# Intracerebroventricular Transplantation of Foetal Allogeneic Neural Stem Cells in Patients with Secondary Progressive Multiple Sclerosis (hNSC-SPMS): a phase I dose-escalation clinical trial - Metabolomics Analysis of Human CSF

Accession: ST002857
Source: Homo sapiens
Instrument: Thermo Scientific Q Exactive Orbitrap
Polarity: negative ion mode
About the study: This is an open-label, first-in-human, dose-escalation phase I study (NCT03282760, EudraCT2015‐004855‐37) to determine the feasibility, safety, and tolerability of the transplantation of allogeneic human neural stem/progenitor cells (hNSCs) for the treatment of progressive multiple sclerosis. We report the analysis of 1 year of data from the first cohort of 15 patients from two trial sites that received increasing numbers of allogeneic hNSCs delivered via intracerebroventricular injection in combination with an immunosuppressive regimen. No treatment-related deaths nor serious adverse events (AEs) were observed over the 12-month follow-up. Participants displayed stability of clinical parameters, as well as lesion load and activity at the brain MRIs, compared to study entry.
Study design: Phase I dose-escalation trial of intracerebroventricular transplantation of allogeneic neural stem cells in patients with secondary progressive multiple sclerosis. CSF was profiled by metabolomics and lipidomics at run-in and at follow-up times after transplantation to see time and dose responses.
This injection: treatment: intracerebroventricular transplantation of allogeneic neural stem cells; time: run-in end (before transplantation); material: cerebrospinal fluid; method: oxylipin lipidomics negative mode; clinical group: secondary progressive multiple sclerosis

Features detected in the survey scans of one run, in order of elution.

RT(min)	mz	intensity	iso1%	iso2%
2.42	331.0089	8.3e4	-	-
2.42	383.9823	7.6e4	-	-
2.42	343.9619	7.6e4	-	-
2.42	330.9353	6.7e4	-	-
2.42	329.9274	6.2e4	-	-
2.42	279.0128	5.5e4	-	-
2.42	222.6821	5.3e4	-	-
2.42	369.8976	4.8e4	-	-
2.42	459.9991	4.6e4	-	-
2.42	511.1167	3.9e4	-	-
2.42	507.9596	3.7e4	-	-
2.42	283.0863	3.7e4	-	-
2.42	339.9559	3.5e4	-	-
2.42	331.0710	3.4e4	-	-
2.42	756.0743	3.3e4	66	-
2.42	342.9638	3.2e4	-	-
2.42	332.9320	2.8e4	-	-
2.42	403.1975	2.6e4	-	-
2.42	118.9256	6.1e4	-	-
2.42	309.0140	4.2e4	-	-
2.42	185.0422	2.9e4	-	-
2.42	357.9668	2.8e4	-	-
2.42	287.9417	2.4e4	-	-
2.43	300.0256	1.2e5	-	-
2.43	301.0234	8.9e4	-	-
2.43	171.0193	3.6e4	-	-
2.43	353.0138	3.4e4	-	-
2.43	405.9255	3.0e4	-	-
2.43	283.1555	2.4e4	-	-
2.44	367.0140	2.4e4	-	-
2.44	270.0788	1.7e5	19	-
2.45	227.1286	5.0e4	-	-
2.45	355.9690	3.4e4	-	-
2.46	327.9741	5.6e4	-	-
2.46	127.0388	3.3e4	-	-
2.46	263.0087	2.8e4	-	-
2.46	240.9109	2.6e4	-	-
2.46	201.1127	1.4e5	-	-
2.47	148.9487	2.2e4	-	-
2.48	301.0060	1.7e5	-	-
2.48	302.0052	4.0e4	-	-
2.48	285.0897	3.7e4	-	-
2.48	282.9950	3.2e4	-	-
2.48	231.9674	2.9e4	-	-
2.48	303.0028	2.6e4	-	-
2.48	375.0249	2.5e4	-	-
2.48	309.1345	2.4e4	-	-
2.50	159.1017	1.6e5	-	-
2.50	227.0899	4.8e4	-	-
2.50	583.2566	3.6e4	-	-
2.50	233.9465	3.4e4	-	-
2.50	228.1603	1.0e5	-	-
2.50	156.9983	4.0e4	-	-
2.50	447.0827	2.4e4	-	-
2.51	146.9223	6.0e4	-	-
2.52	176.9615	2.2e4	-	-
2.52	300.0256	9.8e4	-	-
2.52	301.0234	7.4e4	-	-
2.52	257.1759	3.4e4	-	-
2.52	353.0137	2.4e4	-	-
2.52	367.0141	2.2e4	-	-
2.55	239.1288	2.3e4	-	-
2.56	152.9776	5.5e4	-	-
2.56	207.8363	2.4e4	-	-
2.56	229.8741	2.2e4	-	-
2.56	235.9443	1.2e5	-	-
2.56	253.9551	7.1e4	-	-
2.56	187.1333	6.1e4	-	-
2.56	118.9256	5.6e4	-	-
2.56	409.2233	5.5e4	-	-
2.56	225.9153	4.1e4	-	-
2.56	226.9971	3.9e4	-	-
2.56	168.8354	3.1e4	-	-
2.57	237.0439	3.1e4	-	-
2.58	359.1503	2.2e4	-	-
2.58	271.1554	5.5e4	-	-
2.58	417.2133	4.5e4	-	-
2.59	146.9223	6.2e4	-	-
2.60	411.2391	5.4e4	-	-
2.60	172.8293	2.8e4	-	-
2.61	487.2551	5.8e4	-	-
2.61	164.9303	3.2e4	-	-
2.61	127.0388	2.9e4	-	-
2.61	281.9501	2.7e4	-	-
2.62	367.1586	4.8e4	-	-
2.62	660.0005	3.0e4	-	-
2.62	287.1504	2.5e4	-	-
2.64	371.1899	5.6e4	-	-
2.64	297.1473	2.4e4	-	-
2.65	242.0378	2.6e5	-	-
2.65	211.0460	2.2e5	-	-
2.65	243.0357	2.0e5	-	-
2.65	168.9986	1.4e5	-	-
2.65	365.9038	6.9e4	33	75
2.65	151.9875	6.6e4	-	-
2.65	385.9617	6.2e4	-	-
2.65	340.9638	6.1e4	-	-
2.65	288.0435	5.6e4	-	-
2.65	277.0158	5.3e4	-	-
2.65	152.9846	4.4e4	-	-
2.65	375.9329	4.2e4	-	-
2.65	152.9672	3.7e4	-	-
2.65	289.0414	3.6e4	-	-
2.65	343.9619	2.8e4	-	-
2.65	485.9778	2.7e4	-	-
2.65	279.0129	2.6e4	-	-
2.65	330.9353	2.3e4	-	-
2.65	213.0253	2.3e4	-	-
2.65	513.2295	2.3e4	-	-
2.67	170.8324	4.8e4	-	-
2.68	235.9260	1.2e5	-	-
2.69	197.8074	2.4e4	-	-
2.70	355.1765	2.8e4	-	-
2.72	339.1815	7.7e4	-	-
2.72	146.9223	6.6e4	-	-
2.72	118.9256	5.3e4	-	-
2.73	661.9978	3.0e4	46	-
2.73	339.9195	3.4e4	-	-
2.74	215.1285	1.1e5	-	-
2.74	271.2281	3.3e4	-	-
2.76	431.2288	1.0e5	21	-
2.76	239.9030	5.2e4	-	-
2.77	245.0832	4.3e4	-	-
2.77	239.9493	4.1e4	-	-
2.77	208.0612	2.4e4	-	-
2.77	146.9223	6.2e4	-	-
2.77	130.9825	3.8e4	-	-
2.77	216.1239	3.6e4	-	-
2.77	257.9136	2.7e4	-	-
2.78	166.0865	3.1e4	-	-
2.79	205.8393	2.7e4	-	-
2.79	256.2363	2.4e4	-	-
2.79	212.9156	2.2e4	-	-
2.80	264.1583	3.8e4	-	-
2.80	300.1351	3.4e4	-	-
2.80	166.0499	2.7e4	-	-
2.80	178.9483	2.5e4	-	-
2.81	310.1639	9.7e4	-	-
2.81	237.0438	2.9e4	-	-
2.81	775.6805	2.6e4	-	-
2.82	226.9867	7.1e4	-	-
2.83	181.8968	3.5e4	-	-
2.85	300.0257	2.2e5	-	-
2.85	301.0234	1.6e5	-	-
2.85	225.0073	1.5e5	-	-
2.85	345.0321	7.7e4	-	-
2.85	353.0139	6.8e4	-	-
2.85	367.0140	6.4e4	-	-
2.85	146.9223	6.3e4	-	-
2.85	355.0109	2.9e4	-	-
2.85	255.1602	2.2e4	-	-
2.86	127.0389	2.9e4	-	-
2.87	118.9255	4.8e4	-	-
2.87	251.0960	4.0e4	-	-
2.88	178.9770	1.3e5	-	-
2.88	205.9879	3.7e4	-	-
2.88	150.9818	2.3e4	-	-
2.88	301.1660	2.3e4	-	-
2.89	369.1743	2.4e4	-	-
2.89	321.9997	2.3e4	-	-
2.89	146.9223	6.4e4	-	-
2.89	320.8865	2.6e4	-	-
2.89	150.9146	2.2e4	-	-
2.92	118.9256	4.6e4	-	-
2.94	209.0818	2.5e4	-	-
2.96	118.9256	4.6e4	-	-
2.96	255.1027	5.2e4	-	-
2.96	127.0387	2.9e4	-	-
2.96	183.9123	2.9e4	-	-
2.97	304.0398	4.2e4	-	-
2.98	273.1710	6.4e4	-	-
2.98	206.9723	4.0e4	-	-
2.99	127.0387	2.6e4	-	-
3.01	146.9224	7.1e4	-	-
3.01	307.8561	2.5e4	-	-
3.01	304.9647	2.5e4	-	-
3.02	221.0816	2.0e5	12	-
3.02	377.0039	2.3e4	-	-
3.03	302.0052	8.2e4	-	-
3.03	303.0026	6.4e4	-	-
3.03	347.0113	6.2e4	-	-
3.03	282.9952	5.3e4	-	-
3.03	289.0695	4.0e4	-	-
3.03	136.8621	2.2e4	-	-
3.03	221.9829	4.1e4	-	-
3.04	240.0636	4.3e4	-	-
3.04	281.1370	3.7e4	-	-
3.04	299.1865	3.1e4	-	-
3.07	211.1335	2.8e4	-	-
3.08	375.0246	1.9e5	25	19
3.08	357.0141	8.6e4	22	21
3.08	118.9256	4.3e4	-	-
3.09	229.1443	1.3e5	14	-
3.09	217.1123	2.9e4	-	-
3.09	127.0388	2.7e4	-	-
3.09	247.9827	2.6e4	-	-
3.09	287.0448	2.5e4	-	-
3.10	403.9459	2.7e5	22	34
3.10	315.0581	2.1e5	-	-
3.10	351.0346	1.1e5	18	45
